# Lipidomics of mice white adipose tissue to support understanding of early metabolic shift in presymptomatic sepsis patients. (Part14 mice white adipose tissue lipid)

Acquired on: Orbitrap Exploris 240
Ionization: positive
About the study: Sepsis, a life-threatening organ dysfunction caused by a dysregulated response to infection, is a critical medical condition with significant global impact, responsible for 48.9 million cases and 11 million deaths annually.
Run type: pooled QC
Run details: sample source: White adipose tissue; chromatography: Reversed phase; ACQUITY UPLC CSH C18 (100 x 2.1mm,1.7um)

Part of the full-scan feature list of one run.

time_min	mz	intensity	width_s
8.08	953.302	8.9e7	10
8.08	889.232	2.3e7	10
8.08	925.149	2.0e7	10
8.09	924.270	3.3e9	10
8.09	925.392	2.1e7	10
8.09	355.070	1.9e7	9
8.09	359.029	1.7e7	9
8.09	945.199	1.6e7	10
8.09	946.200	1.6e7	10
8.09	947.197	1.5e7	9
8.09	925.366	1.4e7	11
8.09	926.365	1.4e7	6
8.09	815.214	1.3e7	10
8.09	371.101	9.3e6	9
8.11	980.333	6.5e7	12
8.11	202.078	4.5e7	9
8.11	966.316	2.1e7	13
8.11	299.062	1.2e7	10
8.11	268.978	9.8e6	8
8.11	429.089	8.7e6	8
8.13	850.251	4.4e7	10
8.14	743.174	1.9e7	8
8.14	924.175	1.3e7	8
8.19	758.569	7.4e7	8
8.21	716.559	1.1e7	8
8.21	766.538	9.1e6	8
8.22	908.293	5.6e7	8
8.22	894.278	1.6e7	10
8.22	857.185	1.5e7	9
8.24	852.230	1.5e8	8
8.24	753.613	6.9e7	9
8.24	880.262	3.4e7	8
8.25	817.192	2.0e7	8
8.26	873.160	1.1e7	9
8.31	716.522	1.0e7	9
8.32	784.585	3.1e7	15
8.32	746.569	2.6e7	10
8.32	766.575	1.6e7	9
8.33	776.232	2.6e7	9
8.34	741.195	9.4e6	8
8.39	748.528	2.3e7	8
8.39	910.218	1.5e7	8
8.41	700.234	2.4e7	8
8.52	638.270	2.2e7	8
8.57	742.538	1.2e7	10
8.75	954.153	2.0e7	9
8.77	700.234	1.8e7	15
9.01	1104.171	3.0e7	12
9.01	1160.233	1.1e7	10
9.02	632.525	3.4e7	8
9.02	637.480	1.6e7	8
9.03	653.454	1.1e7	9
9.08	724.528	3.0e7	10
9.09	810.601	8.8e6	10
9.12	928.249	1.4e7	10
9.14	891.212	1.4e7	9
9.15	834.601	1.9e7	10
9.15	1044.204	1.7e7	14
9.27	734.569	6.1e7	11
9.48	834.219	9.5e6	9
9.53	1104.170	1.3e7	10
9.58	818.279	8.2e8	10
9.58	760.585	8.0e8	10
9.58	202.078	1.3e7	11
9.58	741.195	9.2e6	9
9.61	782.567	2.4e7	11
9.61	846.311	2.4e7	9
9.63	610.184	5.4e7	8
9.63	927.250	1.9e7	13
9.80	1104.170	1.5e7	10
9.80	538.519	1.0e7	8
9.84	924.270	1.9e7	13
9.86	792.554	1.3e7	9
9.87	810.601	1.5e8	10
9.88	786.601	8.6e7	12
9.89	895.187	1.8e8	9
9.89	834.220	1.0e8	8
9.89	898.184	4.8e7	9
9.89	890.283	8.9e6	10
9.93	894.187	2.2e8	9
9.93	897.185	9.5e7	9
9.93	899.184	1.9e7	10
9.93	936.233	1.3e7	11
9.93	950.249	9.6e6	11
9.96	922.218	2.7e7	10
10.23	984.237	7.8e7	10
10.23	1012.268	1.4e7	11
10.27	786.601	3.7e8	10
10.27	808.583	1.1e7	9
10.35	718.538	1.3e7	11
10.36	1044.203	6.7e7	10
10.36	1100.266	1.3e7	9
10.38	608.525	5.6e7	9
10.38	613.480	2.4e7	8
10.38	629.454	1.5e7	8
10.44	862.251	8.9e6	7
10.46	774.253	1.3e8	9
10.50	834.220	2.1e8	11
10.50	817.193	2.2e7	10
10.54	202.078	3.6e7	11
10.54	1042.337	1.5e7	15
10.54	1021.217	1.2e7	13
10.54	963.253	1.1e7	11
10.55	359.028	1.0e7	12
10.55	999.397	9.8e6	10
10.57	1041.336	1.5e7	16
10.58	998.289	2.3e9	12
10.58	1026.320	7.9e7	9
10.58	999.181	1.3e7	13
10.58	1019.217	1.3e7	13
10.58	355.070	1.1e7	12
10.58	1043.337	1.0e7	16
10.58	299.062	1.0e7	11
10.60	1054.351	6.1e7	14
10.62	1057.350	3.5e7	14
10.62	768.554	2.7e7	11
10.62	1040.334	1.9e7	14
10.65	736.543	8.0e7	10
10.68	663.454	1.7e7	10
10.68	680.480	1.2e7	10
10.80	984.237	5.1e7	10
10.97	663.575	1.0e7	12
10.98	834.220	3.5e7	10
11.00	617.514	1.0e7	8
11.03	634.541	2.9e8	8
11.03	662.572	2.1e7	12
11.04	639.496	6.2e7	11
11.04	676.588	1.1e7	11
11.05	655.470	3.0e7	12
11.05	744.554	2.2e7	10
11.25	1044.204	2.9e7	27
11.28	1048.201	1.0e7	27
11.49	834.220	1.2e8	11
11.50	712.289	2.3e7	10
11.89	1044.204	2.1e7	18
12.18	1012.267	1.3e7	12
12.21	984.237	4.6e7	12
12.26	908.239	1.3e7	12
12.32	1044.204	2.0e7	13
12.36	684.203	4.8e7	10
12.58	668.263	1.1e7	11
12.61	948.361	1.3e7	11
12.66	892.299	6.4e8	12
12.69	920.329	1.7e7	12
12.73	788.616	5.4e7	14
12.76	908.238	4.5e7	11
12.87	1040.299	2.0e7	14
12.89	818.279	1.0e7	12
12.92	741.195	1.0e7	12
13.10	984.237	1.1e8	8
13.10	1012.267	1.6e7	6
13.10	1026.283	8.8e6	6
13.12	1044.204	3.4e7	6
13.12	1100.266	1.2e7	6
13.13	908.239	1.3e7	5
13.16	615.496	6.3e7	4
13.16	631.470	1.7e7	4
13.16	1208.003	1.3e7	3
13.16	1191.317	9.0e6	4
13.17	610.541	2.0e8	4
13.17	774.253	9.9e7	3
13.17	667.177	3.7e7	4
13.17	757.226	2.5e7	4
13.20	1037.270	1.7e7	4
13.20	1073.113	9.3e6	4
13.21	1072.308	3.3e9	4
13.21	202.078	4.7e7	5
13.21	1100.337	3.8e7	5
13.21	1094.237	3.3e7	4
13.21	1093.235	2.7e7	4
13.21	1073.156	2.6e7	4
13.21	1073.460	2.6e7	4
13.21	1073.187	2.2e7	4
13.21	1114.350	2.1e7	6
13.21	355.070	2.0e7	4
13.21	359.029	1.6e7	4
13.21	1075.185	1.5e7	4
13.21	1075.458	1.5e7	4
13.21	299.062	1.4e7	4
13.21	268.978	1.1e7	4
13.21	203.086	9.2e6	5
13.22	1128.370	1.1e8	5
13.24	1040.300	3.5e7	4
13.24	968.211	2.1e7	4
13.24	967.210	2.1e7	4
13.25	848.272	2.3e8	3
13.25	1058.254	2.3e7	4
13.26	636.556	5.6e8	4
13.26	641.512	1.0e8	5
13.26	746.569	2.5e7	5
13.26	1260.034	2.3e7	3
13.26	601.519	1.8e7	4
13.26	619.530	1.6e7	4
13.27	657.486	2.4e7	5
13.28	664.587	1.5e7	3
13.30	1251.284	1.1e7	22
13.30	1253.282	8.9e6	14
13.31	1296.343	1.2e7	3
13.32	984.237	1.1e8	8
13.32	774.253	1.8e7	4
13.39	908.239	3.8e7	4
13.39	892.298	9.0e6	4
13.41	1044.204	7.1e7	5
13.41	1100.267	3.3e7	6
13.42	1134.254	6.2e7	5
13.42	1190.316	2.2e7	5
13.42	758.222	2.0e7	4
13.42	829.679	8.7e6	4
13.44	1194.221	2.2e7	16
13.44	1252.283	1.2e7	21
13.45	744.206	2.1e7	4
13.45	745.207	1.7e7	3
13.45	1250.283	9.9e6	21
13.46	924.270	3.5e7	3
13.51	984.237	2.0e8	4
13.51	786.308	7.3e7	4
13.51	1040.298	5.2e7	4
13.51	1026.284	1.5e7	5
13.51	967.213	1.3e7	3
13.51	991.185	9.6e6	5
13.51	990.191	9.0e6	5
13.52	1012.267	2.3e7	6
13.54	862.287	1.0e7	3
13.55	924.270	2.0e8	3
13.55	704.583	1.7e7	3
13.55	952.301	1.4e7	3
13.55	817.193	1.1e7	4
13.55	980.332	9.0e6	3
13.57	1013.310	8.6e6	3
13.59	966.317	1.4e9	3
13.59	1022.380	3.2e7	3
13.59	995.349	1.8e7	3
13.59	994.348	1.6e7	3
13.59	1008.359	1.1e7	3
13.60	982.257	7.6e7	3
13.60	1038.320	1.8e7	3
13.61	892.298	1.3e7	3
13.62	202.078	4.8e7	5
13.62	1169.255	2.3e7	4
13.62	1167.255	1.8e7	4
13.62	1147.496	1.7e7	3
13.62	359.028	1.3e7	5
13.63	1146.327	2.6e9	4
13.63	1202.389	1.1e8	5
13.63	1148.158	2.1e7	4
13.63	1148.495	2.0e7	4
13.63	1189.368	2.0e7	5
13.63	1148.191	1.9e7	3
13.63	1147.159	1.8e7	4
13.63	1147.196	1.7e7	4
13.63	1147.461	1.5e7	3
13.63	355.070	1.1e7	6
13.63	203.086	1.0e7	5
13.63	285.010	9.8e6	4
13.64	1174.356	2.9e7	5
13.64	1188.368	1.6e7	5
13.64	1111.287	1.1e7	3
13.65	813.684	4.9e7	5
13.66	1251.284	9.8e6	8
13.67	758.222	9.6e7	3
13.67	924.270	4.7e7	4
13.67	787.669	4.2e7	4
13.67	790.633	9.3e6	5
13.68	1134.255	5.3e7	5
13.68	1190.310	2.9e7	4
13.68	814.285	9.7e6	3
13.70	591.496	1.0e7	4
13.71	1132.273	1.4e7	3
13.71	684.239	1.2e7	4
13.72	742.281	4.0e7	3
13.72	1386.193	2.2e7	5
13.72	1442.256	1.1e7	5
13.72	1073.309	8.9e6	13
13.73	730.598	1.3e7	5
13.75	612.556	6.0e7	4
13.75	617.512	3.0e7	4
13.75	1212.034	1.1e7	3
13.76	922.291	2.3e8	3
13.76	1352.206	2.8e7	3
13.76	1296.144	2.8e7	3
13.78	980.333	1.3e7	4
13.79	925.271	1.4e8	3
13.79	889.233	9.4e6	4
13.79	890.233	9.1e6	4
13.80	638.572	1.1e8	4
13.80	643.527	3.0e7	4
13.80	659.501	8.6e6	5
13.82	1058.256	1.4e7	6
13.86	1236.178	8.6e7	8
13.86	1176.210	8.4e7	5
13.86	1292.239	4.3e7	5
13.86	1232.273	3.5e7	5
13.86	1086.160	1.5e7	4
13.87	1074.288	4.3e7	3
13.88	1268.267	1.1e7	5
13.89	1444.381	8.9e6	4
13.90	1026.193	1.1e8	3
13.90	664.588	2.2e7	4
13.90	1082.255	9.4e6	3
13.94	1220.346	2.1e9	3
13.94	1277.409	1.4e8	4
13.94	1276.408	1.1e8	5
13.94	1248.374	1.9e7	5
13.94	1262.385	1.6e7	5
13.94	1221.162	1.6e7	4
13.94	1222.532	1.5e7	3
13.94	1221.199	1.2e7	4
13.96	202.078	3.6e7	5
13.96	1241.273	1.8e7	3
13.96	355.070	9.8e6	5
13.96	359.029	9.0e6	6
13.96	1185.307	8.8e6	4
13.96	203.086	8.6e6	5
13.97	1138.252	1.1e7	5
13.97	1117.243	9.8e6	4
13.98	1190.314	1.5e7	7
13.99	1236.176	2.3e7	3
13.99	801.684	1.5e7	5
13.99	1383.290	1.4e7	5
14.00	1040.336	1.0e9	3
14.00	1096.399	3.5e7	4
14.00	1292.240	2.1e7	3
14.00	1070.367	1.3e7	3
14.00	1069.368	1.2e7	3
14.00	1068.366	1.0e7	3
14.01	1056.276	4.8e7	3
14.01	1389.193	1.4e7	6
14.01	1114.343	1.3e7	4
14.01	818.225	1.3e7	3
14.01	1112.339	9.9e6	3
14.01	1444.257	9.7e6	5
14.02	737.545	1.0e7	11
14.03	860.326	6.9e7	3
14.04	1176.210	2.1e8	5
14.04	1232.273	5.7e7	4
14.05	1130.350	1.9e7	5
14.05	1204.238	1.3e7	4
14.05	1218.257	9.2e6	5
14.06	1074.288	4.2e7	5
14.13	1116.243	1.5e8	4
14.13	732.614	4.2e7	4
14.13	1172.305	2.8e7	4
14.13	1144.272	9.3e6	4
14.14	1206.299	1.5e7	3
14.15	996.310	1.3e8	4
14.15	1326.228	2.7e7	15
14.15	736.543	2.0e7	35
14.16	664.624	1.8e7	4
14.17	1176.210	1.2e8	4
14.17	1232.273	3.9e7	4
14.17	1225.299	1.3e7	5
14.18	832.240	5.2e7	3
14.18	1268.260	3.0e7	5
14.18	1266.260	2.4e7	5
14.20	966.226	3.8e7	3
14.20	816.300	1.6e7	4
14.20	817.301	1.3e7	4
14.22	1294.365	1.5e9	4
14.22	1350.427	1.1e8	5
14.22	202.078	2.9e7	5
14.22	1296.162	1.4e7	4
14.22	1336.402	1.4e7	5
14.22	1315.293	1.3e7	3
14.22	1296.202	1.2e7	4
14.22	1294.566	1.0e7	4
14.22	1294.164	1.0e7	4
14.24	1322.397	2.3e7	4
14.27	815.700	2.3e7	5
14.29	1269.260	2.5e7	7
14.29	619.527	1.7e7	4
14.29	614.572	1.4e7	4
14.31	1056.275	3.7e7	5
14.31	1121.240	8.6e6	10
14.32	1114.355	8.3e8	4
14.32	1171.418	5.1e7	3
14.32	1170.417	4.3e7	4
14.32	1156.394	9.4e6	3
14.33	1142.384	1.1e7	3
14.34	1187.358	9.1e6	3
14.35	1130.295	2.6e7	3
14.43	934.345	6.5e7	3
14.43	1266.261	2.7e7	14
14.43	1271.258	9.4e6	15
14.44	1206.293	1.5e7	8
14.44	1382.290	1.1e7	28
14.46	1057.276	1.7e7	6
14.46	1056.275	1.5e7	6
14.46	1370.207	9.9e6	3
14.47	1368.384	1.0e9	4
14.47	1424.445	9.6e7	4
14.47	1070.328	4.2e7	4
14.47	1396.411	1.3e7	4
14.47	1410.422	1.0e7	4
14.47	1369.165	9.5e6	4
14.48	202.078	1.2e7	5
14.54	1296.366	1.3e7	5
14.58	906.259	3.1e7	4
14.59	1322.322	1.2e7	12
14.60	890.319	1.6e7	3
14.61	1188.373	6.0e8	4
